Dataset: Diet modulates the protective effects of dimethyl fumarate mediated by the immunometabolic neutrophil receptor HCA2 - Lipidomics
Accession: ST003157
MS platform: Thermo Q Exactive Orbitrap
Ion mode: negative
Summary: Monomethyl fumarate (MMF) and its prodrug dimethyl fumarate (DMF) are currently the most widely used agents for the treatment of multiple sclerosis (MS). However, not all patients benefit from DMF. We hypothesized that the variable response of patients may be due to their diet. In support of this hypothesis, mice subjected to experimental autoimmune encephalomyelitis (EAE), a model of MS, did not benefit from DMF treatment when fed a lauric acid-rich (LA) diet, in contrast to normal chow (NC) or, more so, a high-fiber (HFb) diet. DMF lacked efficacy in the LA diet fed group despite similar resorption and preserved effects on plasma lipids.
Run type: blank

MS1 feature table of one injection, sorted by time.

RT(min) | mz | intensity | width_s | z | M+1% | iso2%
24.08 | 792.823 | 1.8e4 | 10 | - | - | -
24.10 | 829.848 | 2.4e4 | 12 | - | - | -
24.10 | 1093.790 | 2.3e4 | 11 | - | - | -
24.10 | 706.427 | 2.3e4 | 15 | - | - | -
24.10 | 1098.865 | 2.0e4 | 32 | - | - | -
24.12 | 374.906 | 2.3e4 | 39 | - | - | -
24.12 | 1126.755 | 2.3e4 | 11 | - | - | -
24.12 | 566.129 | 2.2e4 | 26 | - | - | -
24.12 | 497.168 | 2.2e4 | 46 | - | - | -
24.15 | 867.811 | 2.8e4 | 236 | - | - | -
24.15 | 604.872 | 2.7e4 | 77 | - | - | -
24.15 | 1554.735 | 2.6e4 | 17 | - | - | -
24.15 | 1156.928 | 2.3e4 | 9 | - | - | -
24.15 | 827.048 | 2.3e4 | 25 | - | - | -
24.15 | 1334.145 | 2.2e4 | 44 | - | - | -
24.15 | 1057.783 | 2.0e4 | 20 | - | - | -
24.15 | 1005.322 | 1.9e4 | 10 | - | - | -
24.15 | 827.356 | 1.7e4 | 14 | - | - | -
24.15 | 860.891 | 1.6e4 | 11 | - | - | -
24.15 | 951.348 | 1.6e4 | 7 | - | - | -
24.17 | 808.839 | 2.3e4 | 17 | - | - | -
24.17 | 1377.756 | 2.1e4 | 13 | - | - | -
24.17 | 797.851 | 1.7e4 | 7 | - | - | -
24.19 | 889.829 | 2.7e4 | 31 | - | - | -
24.19 | 1269.778 | 2.7e4 | 17 | - | - | -
24.19 | 957.868 | 2.6e4 | 25 | - | - | -
24.19 | 1048.313 | 2.5e4 | 14 | - | - | -
24.19 | 527.872 | 2.0e4 | 42 | - | - | -
24.19 | 963.024 | 1.8e4 | 6 | - | - | -
24.19 | 1361.172 | 1.8e4 | 13 | - | - | -
24.22 | 799.823 | 2.8e4 | 104 | - | - | -
24.22 | 1080.820 | 2.7e4 | 9 | - | - | -
24.22 | 715.117 | 2.6e4 | 7 | - | - | -
24.22 | 864.919 | 2.0e4 | 12 | - | - | -
24.25 | 1004.333 | 2.8e4 | 28 | - | - | -
24.25 | 1408.215 | 2.5e4 | 13 | - | - | -
24.25 | 1240.770 | 2.4e4 | 14 | - | - | -
24.25 | 1337.756 | 2.2e4 | 13 | - | - | -
24.25 | 1128.896 | 1.6e4 | 17 | - | - | -
24.27 | 1422.746 | 2.0e4 | 19 | - | - | -
24.27 | 902.352 | 1.9e4 | 23 | - | - | -
24.27 | 922.796 | 1.9e4 | 16 | - | - | -
24.27 | 721.857 | 1.7e4 | 14 | - | - | -
24.29 | 1019.335 | 2.6e4 | 20 | - | - | -
24.29 | 1042.806 | 2.3e4 | 46 | - | - | -
24.29 | 733.875 | 2.3e4 | 13 | - | - | -
24.29 | 566.130 | 1.9e4 | 22 | - | - | -
24.29 | 397.226 | 1.7e4 | 17 | - | - | -
24.34 | 672.906 | 2.2e4 | 31 | - | - | -
24.34 | 1044.754 | 2.0e4 | 13 | - | - | -
24.36 | 1137.791 | 2.7e4 | 10 | - | - | -
24.36 | 496.949 | 2.3e4 | 231 | - | - | -
24.36 | 1307.116 | 2.2e4 | 64 | - | - | -
24.36 | 519.149 | 2.2e4 | 40 | - | - | -
24.36 | 1287.766 | 2.2e4 | 16 | - | - | -
24.36 | 774.370 | 2.0e4 | 17 | - | - | -
24.36 | 700.442 | 1.5e4 | 10 | - | - | -
24.39 | 1099.814 | 2.4e4 | 13 | - | - | -
24.39 | 1109.027 | 2.4e4 | 35 | - | - | -
24.39 | 933.825 | 2.3e4 | 15 | - | - | -
24.39 | 1003.785 | 2.3e4 | 25 | - | - | -
24.39 | 1394.721 | 2.3e4 | 9 | - | - | -
24.39 | 963.330 | 2.2e4 | 15 | - | - | -
24.39 | 1123.775 | 2.2e4 | 18 | - | - | -
24.39 | 1432.782 | 1.9e4 | 9 | - | - | -
24.39 | 834.909 | 1.8e4 | 35 | - | - | -
24.41 | 999.818 | 2.6e4 | 38 | - | - | -
24.41 | 1206.775 | 2.5e4 | 14 | - | - | -
24.41 | 1148.810 | 2.3e4 | 6 | - | - | -
24.41 | 902.896 | 2.1e4 | 13 | - | - | -
24.41 | 732.383 | 1.9e4 | 10 | - | - | -
24.41 | 837.885 | 1.7e4 | 14 | - | - | -
24.41 | 850.858 | 1.6e4 | 10 | - | - | -
24.44 | 965.824 | 2.7e4 | 25 | 1 | 70 | -
24.44 | 1241.022 | 2.3e4 | 11 | - | - | -
24.44 | 978.333 | 2.2e4 | 8 | - | - | -
24.44 | 762.349 | 2.1e4 | 15 | - | - | -
24.44 | 788.522 | 2.0e4 | 12 | - | - | -
24.44 | 1296.087 | 2.0e4 | 20 | - | - | -
24.44 | 759.370 | 1.9e4 | 5 | - | - | -
24.44 | 511.885 | 1.9e4 | 10 | - | - | -
24.44 | 1489.723 | 1.5e4 | 11 | - | - | -
24.46 | 937.073 | 2.1e4 | 10 | - | - | -
24.46 | 936.347 | 1.8e4 | 12 | - | - | -
24.46 | 639.857 | 1.8e4 | 17 | - | - | -
24.48 | 1046.321 | 2.5e4 | 8 | - | - | -
24.48 | 1333.145 | 2.5e4 | 12 | - | - | -
24.48 | 740.377 | 2.3e4 | 27 | - | - | -
24.48 | 935.799 | 2.3e4 | 69 | - | - | -
24.48 | 1046.749 | 2.2e4 | 37 | - | - | -
24.48 | 827.356 | 2.1e4 | 15 | - | - | -
24.50 | 963.023 | 2.2e4 | 15 | - | - | -
24.50 | 974.815 | 2.1e4 | 10 | - | - | -
24.50 | 498.142 | 1.9e4 | 12 | - | - | -
24.50 | 1295.086 | 1.9e4 | 18 | - | - | -
24.50 | 1109.294 | 1.9e4 | 17 | - | - | -
24.50 | 830.841 | 1.8e4 | 31 | - | - | -
24.52 | 1309.775 | 2.6e4 | 11 | - | - | -
24.52 | 937.837 | 2.6e4 | 40 | - | - | -
24.52 | 704.896 | 2.5e4 | 13 | - | - | -
24.52 | 1337.766 | 2.5e4 | 10 | - | - | -
24.52 | 699.479 | 2.4e4 | 31 | - | - | -
24.52 | 869.344 | 2.1e4 | 14 | - | - | -
24.52 | 821.894 | 2.1e4 | 18 | - | - | -
24.52 | 761.861 | 1.7e4 | 14 | - | - | -
24.52 | 789.847 | 1.5e4 | 13 | - | - | -
24.55 | 925.819 | 2.5e4 | 14 | - | - | -
24.55 | 944.340 | 2.4e4 | 16 | - | - | -
24.55 | 379.156 | 2.2e4 | 36 | - | - | -
24.55 | 1273.764 | 2.1e4 | 11 | - | - | -
24.55 | 1061.792 | 2.1e4 | 17 | - | - | -
24.55 | 1269.054 | 1.8e4 | 17 | - | - | -
24.55 | 309.174 | 1.5e4 | 8 | - | - | -
24.57 | 674.886 | 2.3e4 | 14 | - | - | -
24.57 | 1166.965 | 2.3e4 | 7 | - | - | -
24.57 | 1038.328 | 1.8e4 | 15 | - | - | -
24.60 | 808.837 | 2.7e4 | 57 | - | - | -
24.60 | 808.880 | 2.6e4 | 42 | - | - | -
24.60 | 895.344 | 2.5e4 | 31 | - | - | -
24.60 | 562.899 | 2.4e4 | 46 | - | - | -
24.60 | 1324.114 | 1.9e4 | 10 | - | - | -
24.60 | 570.837 | 1.7e4 | 13 | - | - | -
24.62 | 865.838 | 2.2e4 | 15 | - | - | -
24.62 | 1231.791 | 2.2e4 | 9 | - | - | -
24.62 | 910.346 | 2.1e4 | 25 | - | - | -
24.62 | 1244.781 | 1.8e4 | 16 | - | - | -
24.64 | 1265.981 | 1.9e4 | 37 | - | - | -
24.67 | 453.926 | 2.7e4 | 313 | - | - | -
24.67 | 861.350 | 2.3e4 | 11 | - | - | -
24.67 | 774.371 | 2.1e4 | 9 | - | - | -
24.67 | 906.068 | 2.0e4 | 14 | - | - | -
24.67 | 606.898 | 1.6e4 | 18 | - | - | -
24.69 | 1109.895 | 2.3e4 | 12 | - | - | -
24.69 | 1421.742 | 2.3e4 | 18 | - | - | -
24.69 | 1260.741 | 2.3e4 | 21 | - | - | -
24.69 | 634.889 | 2.3e4 | 21 | - | - | -
24.69 | 668.366 | 2.3e4 | 26 | - | - | -
24.69 | 974.055 | 2.0e4 | 38 | - | - | -
24.69 | 854.614 | 2.0e4 | 11 | - | - | -
24.69 | 827.048 | 1.7e4 | 16 | - | - | -
24.71 | 1234.778 | 2.4e4 | 15 | - | - | -
24.71 | 797.851 | 2.2e4 | 18 | - | - | -
24.71 | 1338.761 | 2.1e4 | 7 | - | - | -
24.71 | 571.870 | 2.0e4 | 13 | - | - | -
24.74 | 1354.760 | 2.8e4 | 59 | - | - | -
24.74 | 1243.777 | 2.3e4 | 11 | - | - | -
24.74 | 353.200 | 1.9e4 | 19 | - | - | -
24.74 | 696.397 | 1.6e4 | 8 | - | - | -
24.74 | 526.894 | 1.6e4 | 10 | - | - | -
24.76 | 1286.771 | 2.6e4 | 44 | - | - | -
24.76 | 1284.277 | 2.6e4 | 10 | - | - | -
24.76 | 1432.779 | 2.3e4 | 18 | - | - | -
24.76 | 847.813 | 2.3e4 | 20 | - | - | -
24.76 | 1052.831 | 2.3e4 | 34 | - | - | -
24.76 | 889.830 | 2.2e4 | 8 | - | - | -
24.76 | 762.488 | 2.0e4 | 18 | - | - | -
24.78 | 728.508 | 1.9e4 | 11 | - | - | -
24.78 | 1098.865 | 1.8e4 | 8 | - | - | -
24.78 | 1004.332 | 1.8e4 | 14 | - | - | -
24.78 | 589.880 | 1.7e4 | 12 | - | - | -
24.80 | 496.949 | 2.0e4 | 14 | - | - | -
24.80 | 800.371 | 1.8e4 | 10 | - | - | -
24.83 | 1295.083 | 2.5e4 | 12 | - | - | -
24.83 | 869.848 | 2.2e4 | 13 | - | - | -
24.83 | 796.931 | 2.0e4 | 21 | - | - | -
24.85 | 1046.321 | 2.7e4 | 18 | - | - | -
24.85 | 1106.314 | 2.3e4 | 8 | - | - | -
24.85 | 1342.747 | 2.1e4 | 8 | - | - | -
24.85 | 1138.929 | 1.9e4 | 7 | - | - | -
24.87 | 1215.803 | 2.6e4 | 108 | - | - | -
24.87 | 936.346 | 2.1e4 | 29 | - | - | -
24.87 | 974.818 | 2.1e4 | 22 | - | - | -
24.87 | 644.903 | 2.0e4 | 21 | - | - | -
24.89 | 1067.810 | 2.5e4 | 19 | - | - | -
24.89 | 1246.772 | 2.5e4 | 11 | - | - | -
24.89 | 1034.804 | 2.2e4 | 14 | - | - | -
24.89 | 1007.315 | 2.2e4 | 12 | - | - | -
24.89 | 1419.245 | 2.0e4 | 8 | - | - | -
24.92 | 1033.814 | 2.7e4 | 10 | - | - | -
24.92 | 1236.768 | 2.6e4 | 12 | - | - | -
24.92 | 1001.812 | 2.5e4 | 55 | - | - | -
24.92 | 978.334 | 2.4e4 | 18 | - | - | -
24.92 | 566.129 | 2.1e4 | 12 | - | - | -
24.92 | 797.850 | 2.1e4 | 19 | - | - | -
24.92 | 1055.056 | 2.0e4 | 25 | - | - | -
24.92 | 864.919 | 1.9e4 | 30 | - | - | -
24.92 | 460.331 | 1.7e4 | 11 | - | - | -
24.94 | 1304.756 | 2.0e4 | 15 | - | - | -
24.94 | 1065.311 | 1.6e4 | 7 | - | - | -
24.96 | 1100.800 | 2.8e4 | 13 | - | - | -
24.96 | 1112.822 | 2.3e4 | 18 | - | - | -
24.96 | 937.073 | 1.8e4 | 11 | - | - | -
24.99 | 1269.053 | 2.6e4 | 13 | - | - | -
24.99 | 929.337 | 2.4e4 | 21 | - | - | -
24.99 | 1316.781 | 1.9e4 | 11 | - | - | -
25.01 | 997.324 | 2.5e4 | 7 | - | - | -
25.01 | 1364.792 | 2.3e4 | 7 | - | - | -
25.01 | 1040.810 | 2.2e4 | 14 | - | - | -
25.01 | 774.370 | 2.1e4 | 19 | - | - | -
25.01 | 801.357 | 2.0e4 | 15 | - | - | -
25.03 | 1137.787 | 2.5e4 | 30 | - | - | -
25.03 | 865.840 | 2.0e4 | 26 | - | - | -
25.03 | 733.369 | 1.9e4 | 12 | - | - | -
25.03 | 699.879 | 1.5e4 | 13 | - | - | -
25.06 | 1128.898 | 2.6e4 | 46 | - | - | -
25.06 | 1554.728 | 2.5e4 | 9 | - | - | -
25.06 | 916.630 | 2.2e4 | 15 | - | - | -
25.06 | 1046.749 | 1.8e4 | 31 | - | - | -
25.08 | 767.867 | 2.6e4 | 25 | - | - | -
25.08 | 634.889 | 2.5e4 | 25 | - | - | -
25.08 | 639.857 | 2.4e4 | 48 | - | - | -
25.08 | 1446.265 | 2.1e4 | 8 | - | - | -
25.08 | 966.312 | 1.9e4 | 7 | - | - | -
25.08 | 1075.802 | 1.9e4 | 10 | - | - | -
25.11 | 965.823 | 2.4e4 | 14 | - | - | -
25.11 | 604.919 | 2.2e4 | 36 | - | - | -
25.11 | 761.860 | 2.2e4 | 9 | - | - | -
25.11 | 604.872 | 2.1e4 | 52 | - | - | -
25.11 | 1123.773 | 2.0e4 | 14 | - | - | -
25.11 | 808.365 | 2.0e4 | 19 | - | - | -
25.13 | 1394.720 | 2.7e4 | 74 | - | - | -
25.13 | 1462.708 | 2.5e4 | 16 | - | - | -
25.13 | 1109.027 | 1.9e4 | 14 | - | - | -
25.13 | 634.117 | 1.8e4 | 24 | - | - | -
25.13 | 1501.335 | 1.5e4 | 15 | - | - | -
25.15 | 903.843 | 2.6e4 | 14 | - | - | -
25.15 | 1234.778 | 2.5e4 | 16 | - | - | -
25.17 | 1389.208 | 2.6e4 | 26 | - | - | -
25.17 | 1529.363 | 2.3e4 | 14 | - | - | -
25.17 | 1167.791 | 2.2e4 | 12 | - | - | -
25.17 | 672.447 | 1.7e4 | 9 | - | - | -
25.17 | 1005.061 | 1.6e4 | 9 | - | - | -
25.19 | 1120.818 | 2.0e4 | 9 | - | - | -
25.19 | 789.525 | 1.9e4 | 10 | - | - | -
25.21 | 690.449 | 2.6e4 | 27 | - | - | -
25.21 | 835.351 | 2.1e4 | 7 | - | - | -
25.21 | 1099.868 | 1.9e4 | 7 | - | - | -
25.21 | 762.489 | 1.8e4 | 5 | - | - | -
25.24 | 1405.747 | 2.7e4 | 15 | - | - | -
25.24 | 1273.760 | 2.7e4 | 15 | - | - | -
25.24 | 1268.054 | 2.6e4 | 51 | - | - | -
25.24 | 497.168 | 2.5e4 | 33 | - | - | -
25.24 | 933.825 | 2.5e4 | 8 | - | - | -
25.24 | 1323.116 | 2.3e4 | 22 | - | - | -
25.24 | 740.377 | 2.3e4 | 7 | - | - | -
25.24 | 674.885 | 2.2e4 | 113 | - | - | -
25.24 | 566.129 | 2.2e4 | 26 | - | - | -
25.24 | 766.377 | 2.2e4 | 33 | - | - | -
25.24 | 937.333 | 1.7e4 | 8 | 2 | 131 | -
25.26 | 1052.831 | 2.4e4 | 21 | - | - | -
25.26 | 1138.928 | 2.4e4 | 29 | - | - | -
25.26 | 1174.295 | 2.0e4 | 14 | - | - | -
25.26 | 679.397 | 2.0e4 | 16 | - | - | -
25.26 | 496.949 | 1.9e4 | 23 | - | - | -
25.26 | 937.074 | 1.8e4 | 12 | - | - | -
25.26 | 869.085 | 1.7e4 | 17 | - | - | -
25.26 | 460.330 | 1.6e4 | 9 | - | - | -
25.28 | 1012.837 | 2.6e4 | 16 | - | - | -
25.28 | 1192.757 | 2.3e4 | 15 | - | - | -
25.28 | 997.324 | 2.3e4 | 28 | - | - | -
25.28 | 1622.727 | 2.0e4 | 12 | - | - | -
25.28 | 966.817 | 1.9e4 | 11 | - | - | -
25.28 | 1299.778 | 1.9e4 | 9 | - | - | -
25.28 | 900.840 | 1.7e4 | 13 | - | - | -
25.30 | 1316.777 | 2.5e4 | 5 | - | - | -
25.30 | 1241.021 | 2.3e4 | 45 | - | - | -
25.30 | 963.022 | 2.2e4 | 20 | - | - | -
25.30 | 895.341 | 2.2e4 | 13 | - | - | -
25.30 | 570.836 | 2.1e4 | 33 | - | - | -
25.30 | 265.148 | 2.0e4 | 11 | - | - | -
25.30 | 869.850 | 2.0e4 | 15 | - | - | -
25.30 | 1446.270 | 1.9e4 | 10 | - | - | -
25.33 | 957.866 | 2.2e4 | 29 | - | - | -
25.33 | 944.814 | 2.2e4 | 12 | - | - | -
25.33 | 793.362 | 2.1e4 | 11 | - | - | -
25.33 | 1109.028 | 1.8e4 | 14 | - | - | -
25.33 | 696.398 | 1.7e4 | 10 | - | - | -
25.33 | 1054.866 | 1.7e4 | 11 | - | - | -
25.35 | 1279.085 | 2.5e4 | 52 | - | - | -
25.35 | 1141.799 | 2.2e4 | 21 | - | - | -
25.35 | 1039.819 | 2.0e4 | 12 | - | - | -
25.35 | 767.363 | 1.8e4 | 12 | - | - | -
25.37 | 699.479 | 2.1e4 | 18 | - | - | -
25.40 | 1419.761 | 2.2e4 | 20 | - | - | -
25.40 | 480.954 | 2.0e4 | 44 | - | - | -
25.40 | 800.370 | 1.9e4 | 7 | - | - | -
25.40 | 889.882 | 1.8e4 | 41 | - | - | -
25.42 | 799.554 | 2.6e4 | 15 | - | - | -
25.42 | 1099.869 | 2.0e4 | 17 | - | - | -
25.42 | 672.411 | 1.9e4 | 34 | - | - | -
25.44 | 1361.174 | 2.7e4 | 43 | - | - | -
25.44 | 872.616 | 2.3e4 | 19 | - | - | -
25.44 | 715.117 | 2.2e4 | 56 | - | - | -
25.44 | 1265.982 | 2.2e4 | 19 | - | - | -
25.47 | 1107.804 | 2.8e4 | 32 | - | - | -
25.47 | 910.345 | 2.2e4 | 10 | - | - | -
25.47 | 1044.753 | 2.0e4 | 22 | - | - | -
25.49 | 1140.305 | 2.6e4 | 11 | - | - | -
25.49 | 1364.789 | 2.6e4 | 21 | - | - | -
25.49 | 1540.720 | 2.5e4 | 29 | - | - | -
25.49 | 900.840 | 2.3e4 | 9 | - | - | -
25.49 | 1311.765 | 2.0e4 | 16 | - | - | -
25.49 | 1365.975 | 1.8e4 | 15 | - | - | -
25.51 | 1110.794 | 2.3e4 | 13 | - | - | -
25.51 | 750.462 | 2.0e4 | 10 | - | - | -
25.51 | 688.430 | 1.7e4 | 7 | - | - | -
25.51 | 619.773 | 1.5e4 | 29 | - | - | -
25.54 | 827.355 | 2.6e4 | 11 | - | - | -
25.54 | 1059.797 | 2.6e4 | 42 | - | - | -
25.54 | 936.346 | 2.5e4 | 10 | - | - | -
25.54 | 1202.784 | 2.4e4 | 17 | - | - | -
25.54 | 1133.296 | 1.7e4 | 13 | - | - | -
25.56 | 1106.802 | 2.8e4 | 56 | - | - | -
25.59 | 851.824 | 2.6e4 | 28 | - | - | -
25.59 | 986.879 | 2.5e4 | 69 | - | - | -
25.59 | 978.333 | 2.4e4 | 17 | - | - | -
25.59 | 801.356 | 1.9e4 | 17 | - | - | -
25.59 | 617.933 | 1.6e4 | 11 | - | - | -
25.61 | 725.851 | 1.9e4 | 16 | - | - | -
25.63 | 1180.807 | 2.5e4 | 14 | - | - | -
25.63 | 704.897 | 2.3e4 | 19 | - | - | -
25.63 | 570.835 | 2.0e4 | 7 | - | - | -
25.63 | 566.130 | 1.9e4 | 8 | - | - | -
25.63 | 571.869 | 1.7e4 | 50 | - | - | -
25.63 | 374.906 | 1.5e4 | 10 | - | - | -
25.65 | 1046.749 | 2.8e4 | 49 | - | - | -
25.65 | 1309.771 | 2.2e4 | 26 | - | - | -
25.68 | 925.820 | 2.4e4 | 14 | - | - | -
25.70 | 1114.733 | 2.1e4 | 7 | - | - | -
25.70 | 585.865 | 2.0e4 | 36 | - | - | -
25.70 | 1061.795 | 2.0e4 | 10 | - | - | -
25.72 | 1251.054 | 2.3e4 | 21 | - | - | -
25.72 | 1354.757 | 2.1e4 | 11 | - | - | -
25.72 | 715.117 | 1.8e4 | 11 | - | - | -
25.74 | 1243.777 | 2.6e4 | 14 | - | - | -
25.74 | 783.105 | 2.4e4 | 29 | - | - | -
25.74 | 974.821 | 2.3e4 | 11 | - | - | -
25.74 | 1432.780 | 2.0e4 | 14 | - | - | -
25.74 | 855.617 | 1.9e4 | 20 | - | - | -
25.74 | 1129.903 | 1.9e4 | 18 | - | - | -
25.76 | 867.811 | 2.7e4 | 60 | - | - | -
25.76 | 1260.740 | 2.5e4 | 18 | - | - | -
25.76 | 796.932 | 2.5e4 | 20 | - | - | -
25.76 | 808.879 | 2.4e4 | 19 | - | - | -
25.76 | 984.841 | 2.2e4 | 29 | - | - | -
25.76 | 835.856 | 2.2e4 | 44 | - | - | -
25.76 | 562.899 | 2.1e4 | 42 | - | - | -
25.76 | 944.660 | 1.9e4 | 32 | - | - | -
25.79 | 731.835 | 2.6e4 | 22 | - | - | -
25.79 | 1241.784 | 2.4e4 | 19 | - | - | -
25.79 | 774.371 | 2.4e4 | 15 | - | - | -
25.79 | 1338.753 | 2.2e4 | 11 | - | - | -
25.79 | 496.950 | 2.0e4 | 24 | - | - | -
25.79 | 696.397 | 2.0e4 | 17 | - | - | -
25.79 | 733.874 | 1.9e4 | 14 | - | - | -
25.81 | 1109.027 | 2.4e4 | 83 | - | - | -
25.81 | 667.371 | 2.3e4 | 55 | - | - | -
25.81 | 1005.825 | 2.3e4 | 12 | - | - | -
25.81 | 834.364 | 2.1e4 | 14 | - | - | -
25.81 | 770.093 | 2.1e4 | 53 | - | - | -
25.81 | 827.355 | 2.0e4 | 14 | - | - | -
25.81 | 756.504 | 1.9e4 | 12 | - | - | -
25.83 | 604.918 | 2.6e4 | 39 | - | - | -
25.83 | 1157.930 | 2.5e4 | 47 | - | - | -
25.83 | 1490.730 | 2.4e4 | 8 | - | - | -
25.83 | 869.848 | 2.4e4 | 18 | - | - | -
25.83 | 916.630 | 2.4e4 | 48 | - | - | -
25.83 | 767.867 | 2.2e4 | 11 | - | - | -
25.83 | 895.036 | 2.1e4 | 20 | - | - | -
25.83 | 1325.118 | 2.0e4 | 10 | - | - | -
25.86 | 970.338 | 2.5e4 | 21 | - | - | -
25.86 | 740.377 | 2.3e4 | 11 | - | - | -
25.86 | 507.875 | 1.7e4 | 12 | - | - | -
25.88 | 1295.082 | 1.9e4 | 21 | - | - | -
25.90 | 1337.760 | 2.6e4 | 33 | - | - | -
25.90 | 1098.866 | 2.5e4 | 62 | - | - | -
25.90 | 1005.321 | 2.1e4 | 12 | - | - | -
25.92 | 1296.803 | 2.4e4 | 24 | - | - | -
25.92 | 1390.208 | 2.4e4 | 29 | - | - | -
25.92 | 908.779 | 2.3e4 | 37 | - | - | -
25.92 | 963.330 | 1.8e4 | 11 | - | - | -
25.95 | 702.876 | 2.7e4 | 15 | - | - | -
25.95 | 1248.794 | 2.6e4 | 23 | - | - | -
25.95 | 1364.791 | 2.6e4 | 12 | - | - | -
25.95 | 1073.810 | 2.6e4 | 14 | - | - | -
25.95 | 1022.798 | 2.3e4 | 18 | - | - | -
25.95 | 838.080 | 2.1e4 | 66 | - | - | -
25.97 | 1055.786 | 2.7e4 | 66 | - | - | -
25.97 | 944.854 | 2.2e4 | 15 | - | - | -
25.97 | 662.418 | 2.0e4 | 22 | - | - | -
25.97 | 1191.760 | 1.9e4 | 8 | - | - | -
25.97 | 1003.785 | 1.7e4 | 12 | - | - | -
25.99 | 672.907 | 2.3e4 | 19 | - | - | -
25.99 | 604.872 | 1.8e4 | 23 | - | - | -
25.99 | 715.118 | 1.7e4 | 11 | - | - | -
25.99 | 1054.867 | 1.4e4 | 14 | - | - | -
26.02 | 571.870 | 2.0e4 | 10 | - | - | -
26.04 | 876.825 | 2.1e4 | 22 | - | - | -
26.04 | 821.499 | 1.8e4 | 18 | - | - | -
26.06 | 889.829 | 2.1e4 | 8 | - | - | -
